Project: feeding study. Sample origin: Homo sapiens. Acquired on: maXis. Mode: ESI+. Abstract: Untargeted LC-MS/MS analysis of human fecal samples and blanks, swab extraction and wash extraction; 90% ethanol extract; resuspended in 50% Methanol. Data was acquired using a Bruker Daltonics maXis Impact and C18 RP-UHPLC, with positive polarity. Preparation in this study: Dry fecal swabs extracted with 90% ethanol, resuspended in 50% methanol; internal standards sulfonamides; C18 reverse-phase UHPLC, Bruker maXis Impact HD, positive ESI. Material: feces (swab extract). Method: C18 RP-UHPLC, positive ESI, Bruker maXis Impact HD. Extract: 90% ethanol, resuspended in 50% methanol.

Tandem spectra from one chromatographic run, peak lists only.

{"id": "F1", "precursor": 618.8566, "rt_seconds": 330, "mz_values": [73.027, 80.053, 87.042, 89.058, 90.061, 102.065, 115.073, 117.088, 124.078, 131.066, 133.083, 134.086, 144.073, 146.091, 155.095, 159.097, 166.085, 168.103, 175.090, 177.108, 178.110, 188.098, 221.135, 287.142, 393.960, 413.965, 415.963, 437.227, 455.976, 475.982, 477.977, 481.247, 525.281, 539.995, 558.004, 613.324], "intensity_values": [20, 17, 18, 84, 4, 40, 4, 9, 44, 5, 100, 7, 14, 18, 8, 4, 10, 7, 5, 41, 5, 9, 12, 4, 8, 7, 5, 4, 5, 6, 13, 5, 5, 30, 13, 4]}

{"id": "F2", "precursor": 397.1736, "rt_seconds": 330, "mz_values": [97.062, 104.028, 109.063, 111.081, 114.064, 121.062, 123.040, 123.078, 124.040, 135.111, 137.057, 137.095, 145.099, 147.115, 153.047, 161.094, 163.025, 163.071, 163.108, 165.044, 171.029, 175.022, 179.062, 181.079, 193.078, 204.140, 207.096, 209.071, 211.089, 221.111, 223.089, 237.104, 237.144, 249.105, 267.115, 395.196], "intensity_values": [20, 20, 36, 29, 19, 29, 52, 58, 21, 29, 20, 33, 30, 40, 18, 21, 20, 23, 23, 25, 20, 23, 28, 21, 42, 18, 40, 100, 29, 25, 23, 49, 27, 18, 50, 32]}

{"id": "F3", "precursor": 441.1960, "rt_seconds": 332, "mz_values": [91.052, 97.063, 119.081, 121.059, 123.039, 123.078, 125.090, 131.085, 135.076, 137.052, 139.069, 147.074, 161.092, 169.078, 179.098, 181.078, 195.106, 196.108, 197.071, 197.109, 209.073, 217.112, 221.111, 223.088, 237.104, 251.119, 252.131, 253.098, 253.135, 255.113, 267.112, 269.155, 309.155, 379.189, 439.187, 439.248], "intensity_values": [8, 11, 15, 9, 32, 14, 7, 9, 11, 8, 9, 7, 8, 7, 8, 19, 7, 27, 11, 7, 16, 6, 6, 17, 7, 14, 100, 9, 18, 12, 8, 6, 8, 6, 11, 7]}

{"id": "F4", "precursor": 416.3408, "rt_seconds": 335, "mz_values": [95.049, 99.040, 105.069, 107.083, 109.062, 111.077, 119.081, 121.059, 123.038, 123.077, 124.081, 125.057, 127.073, 133.100, 137.093, 143.084, 145.098, 147.114, 151.071, 159.114, 161.128, 162.131, 163.107, 167.065, 169.082, 173.126, 193.077, 197.134, 255.114, 255.205, 256.207, 273.214, 274.217, 398.331, 399.331, 416.341], "intensity_values": [3, 3, 5, 4, 3, 3, 4, 4, 10, 4, 3, 5, 3, 4, 4, 3, 4, 5, 4, 3, 26, 4, 4, 4, 4, 3, 3, 3, 4, 17, 4, 18, 5, 25, 5, 100]}

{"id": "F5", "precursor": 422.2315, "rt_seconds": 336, "mz_values": [85.025, 95.083, 97.062, 107.082, 108.078, 111.077, 123.039, 125.096, 126.091, 130.061, 131.065, 133.063, 145.095, 147.075, 150.086, 157.012, 161.088, 163.070, 168.098, 169.099, 179.060, 180.097, 181.081, 181.100, 191.059, 193.079, 219.098, 237.101, 267.117, 275.164, 277.135, 293.178, 295.136, 307.147, 363.169, 419.223], "intensity_values": [2, 2, 3, 2, 9, 2, 4, 2, 2, 100, 8, 2, 2, 2, 3, 3, 2, 5, 35, 4, 3, 21, 2, 5, 2, 3, 2, 3, 2, 3, 3, 4, 6, 2, 2, 2]}

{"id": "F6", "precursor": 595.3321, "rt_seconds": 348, "mz_values": [97.064, 113.055, 115.072, 121.100, 123.039, 123.078, 124.072, 137.056, 139.071, 180.097, 181.081, 181.100, 195.091, 197.073, 209.074, 221.109, 223.089, 237.141, 251.119, 265.099, 279.110, 295.107, 295.144, 301.146, 303.162, 304.166, 305.173, 309.157, 323.137, 325.151, 345.170, 349.151, 353.187, 470.252, 471.250, 593.304], "intensity_values": [2, 2, 2, 2, 4, 4, 2, 2, 3, 100, 5, 12, 2, 2, 3, 3, 4, 2, 2, 3, 2, 3, 2, 2, 30, 5, 2, 2, 2, 2, 2, 2, 2, 7, 2, 3]}

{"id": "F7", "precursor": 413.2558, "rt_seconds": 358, "mz_values": [97.064, 107.083, 109.098, 113.094, 119.083, 123.040, 123.076, 137.094, 139.106, 151.105, 155.035, 159.112, 163.070, 173.128, 175.021, 177.086, 181.077, 183.056, 187.022, 193.077, 197.073, 209.072, 221.110, 223.088, 224.093, 239.081, 251.084, 253.097, 272.211, 283.108, 295.149, 319.215, 341.148, 368.316, 411.185, 413.256], "intensity_values": [3, 3, 4, 3, 5, 13, 6, 3, 4, 2, 3, 3, 3, 2, 3, 3, 3, 3, 3, 3, 4, 8, 2, 5, 3, 2, 2, 4, 3, 3, 3, 3, 2, 3, 3, 100]}

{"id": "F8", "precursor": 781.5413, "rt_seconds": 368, "mz_values": [123.038, 123.079, 137.056, 137.093, 145.099, 161.130, 169.082, 193.077, 195.100, 209.076, 223.090, 237.104, 253.100, 255.113, 271.106, 307.145, 309.249, 310.255, 319.235, 327.266, 337.246, 345.148, 355.255, 356.260, 373.263, 374.267, 375.271, 381.176, 391.274, 392.277, 395.155, 397.164, 403.180, 413.249, 419.189, 779.385], "intensity_values": [11, 8, 4, 3, 3, 4, 3, 3, 4, 4, 4, 5, 5, 6, 4, 4, 52, 14, 5, 4, 24, 5, 88, 24, 100, 25, 5, 3, 41, 14, 4, 4, 4, 5, 4, 6]}

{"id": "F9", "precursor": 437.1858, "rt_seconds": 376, "mz_values": [97.063, 99.044, 109.098, 122.033, 123.035, 123.077, 125.018, 133.093, 135.114, 137.053, 139.109, 151.111, 157.014, 160.120, 161.095, 167.027, 173.012, 179.066, 179.100, 193.079, 197.072, 209.073, 235.091, 237.109, 249.104, 251.119, 253.097, 253.134, 265.103, 267.118, 277.139, 351.168, 434.265, 435.222, 435.257, 437.185], "intensity_values": [14, 10, 8, 7, 9, 11, 7, 8, 10, 9, 8, 7, 9, 13, 12, 7, 8, 7, 9, 11, 8, 15, 9, 17, 9, 18, 9, 9, 9, 14, 7, 8, 8, 7, 17, 100]}

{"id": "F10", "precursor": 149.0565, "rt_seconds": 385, "mz_values": [60.988, 77.037, 78.042, 95.049, 105.031, 106.037, 149.055], "intensity_values": [3, 15, 8, 14, 100, 12, 29]}

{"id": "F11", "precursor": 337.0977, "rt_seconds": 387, "mz_values": [95.084, 99.041, 105.033, 111.041, 121.098, 123.079, 133.098, 135.115, 137.092, 145.099, 147.118, 149.058, 149.129, 151.107, 157.101, 159.111, 161.095, 175.023, 175.109, 181.078, 187.146, 193.080, 199.141, 209.073, 209.128, 213.160, 265.193, 267.205, 277.134, 279.197, 295.234, 321.252, 335.141, 335.171, 335.215, 337.097], "intensity_values": [3, 3, 3, 2, 3, 8, 2, 5, 3, 4, 3, 3, 4, 3, 3, 3, 2, 2, 2, 3, 3, 3, 2, 5, 2, 2, 4, 2, 4, 2, 3, 11, 3, 4, 4, 100]}

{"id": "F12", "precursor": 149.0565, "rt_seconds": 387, "mz_values": [77.038, 95.047, 105.032, 106.002, 106.035, 124.011, 149.057], "intensity_values": [17, 16, 100, 4, 11, 6, 7]}
